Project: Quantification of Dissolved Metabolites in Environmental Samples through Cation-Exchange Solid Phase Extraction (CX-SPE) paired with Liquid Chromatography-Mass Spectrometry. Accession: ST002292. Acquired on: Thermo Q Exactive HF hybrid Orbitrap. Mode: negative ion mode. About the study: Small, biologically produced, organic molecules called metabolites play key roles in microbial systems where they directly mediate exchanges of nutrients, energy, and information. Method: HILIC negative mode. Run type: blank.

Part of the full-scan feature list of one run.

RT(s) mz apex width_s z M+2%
444 147.067 2.4e5 7 - -
444 189.078 1.7e5 7 - -
444 162.067 1.6e5 14 - -
444 162.078 1.3e5 12 - -
444 149.046 1.3e5 16 - -
444 121.040 1.1e5 14 - -
444 119.061 1.1e5 11 - -
444 190.073 9.8e4 33 - -
444 174.078 8.5e4 11 - -
444 133.059 7.9e4 9 - -
444 156.056 7.7e4 16 - -
444 166.018 7.5e4 7 - -
444 107.037 7.0e4 34 - -
444 174.067 6.9e4 12 - -
444 230.105 5.1e4 19 - -
444 137.046 4.5e4 14 - -
445 70.029 1.3e5 7 - -
445 155.988 5.4e4 10 - -
445 129.038 4.7e4 17 - -
445 222.994 5.7e4 10 - -
445 155.009 5.0e4 8 - -
445 160.018 4.7e4 7 - -
445 225.077 4.1e4 9 - -
446 255.026 1.9e5 14 1 -
446 103.039 1.7e5 13 - -
446 189.491 6.6e4 9 - -
446 204.487 5.6e4 14 - -
446 98.035 5.4e4 31 - -
446 193.073 5.1e4 24 - -
447 115.076 1.6e5 91 - -
447 61.010 5.7e4 28 - -
447 242.013 4.8e4 13 - -
447 190.002 4.5e4 10 - -
447 139.975 4.1e4 21 - -
448 167.053 1.7e5 53 - -
448 124.991 1.1e5 7 - -
448 123.067 8.4e4 15 - -
448 160.062 6.8e4 21 - -
448 79.029 4.5e4 19 - -
449 112.039 5.6e4 39 - -
450 146.045 5.0e4 20 - -
451 61.001 2.1e5 4 - -
451 69.008 9.4e4 11 - -
451 61.027 5.7e4 11 - -
451 109.051 4.7e4 24 - -
451 120.019 4.7e4 38 - -
452 107.043 3.0e5 19 - -
452 136.051 2.8e5 25 - -
452 186.078 2.5e5 11 - -
452 149.060 2.3e5 15 - -
452 122.035 2.3e5 11 - -
452 177.078 1.5e5 8 - -
452 144.066 1.1e5 15 - -
452 108.019 1.0e5 4 - -
452 212.017 7.1e4 9 - -
452 84.044 7.0e4 14 - -
453 90.009 2.9e5 7 - -
453 175.062 2.1e5 24 - -
453 146.072 1.9e5 18 - -
453 144.056 1.8e5 10 - -
453 93.008 1.7e5 8 - -
453 89.013 1.4e5 5 - -
453 160.051 1.3e5 8 - -
453 116.025 1.2e5 12 - -
453 202.073 1.1e5 21 - -
453 161.083 1.1e5 21 - -
453 183.067 1.0e5 12 - -
453 119.024 9.1e4 25 - -
453 204.089 8.2e4 6 - -
453 115.029 7.6e4 8 - -
453 191.094 6.2e4 7 - -
453 203.093 6.2e4 14 - -
453 151.062 5.8e4 10 - -
453 158.035 5.7e4 5 - -
453 164.082 5.6e4 38 - -
453 188.093 5.5e4 37 - -
453 182.047 4.5e4 7 - -
453 151.051 4.4e4 6 - -
453 101.035 4.2e4 34 - -
454 152.002 9.6e4 9 - -
455 79.956 2.7e5 43 - -
455 194.054 9.5e4 13 - -
455 130.050 6.7e4 17 - -
455 139.051 5.0e4 38 - -
455 328.156 4.4e4 13 - -
456 93.034 3.0e5 23 - -
456 66.009 2.1e5 4 - -
456 134.072 1.1e5 18 - -
456 92.032 6.8e4 27 - -
456 108.039 6.2e4 45 - -
456 150.030 5.5e4 34 - -
456 188.057 5.4e4 7 - -
456 148.062 5.0e4 31 - -
456 126.019 4.9e4 14 - -
456 194.502 4.5e4 16 - -
457 61.027 5.4e4 28 - -
458 212.019 6.7e4 31 - -
458 178.996 6.6e4 16 - -
458 114.935 2.5e5 25 - -
458 94.029 1.4e5 16 - -
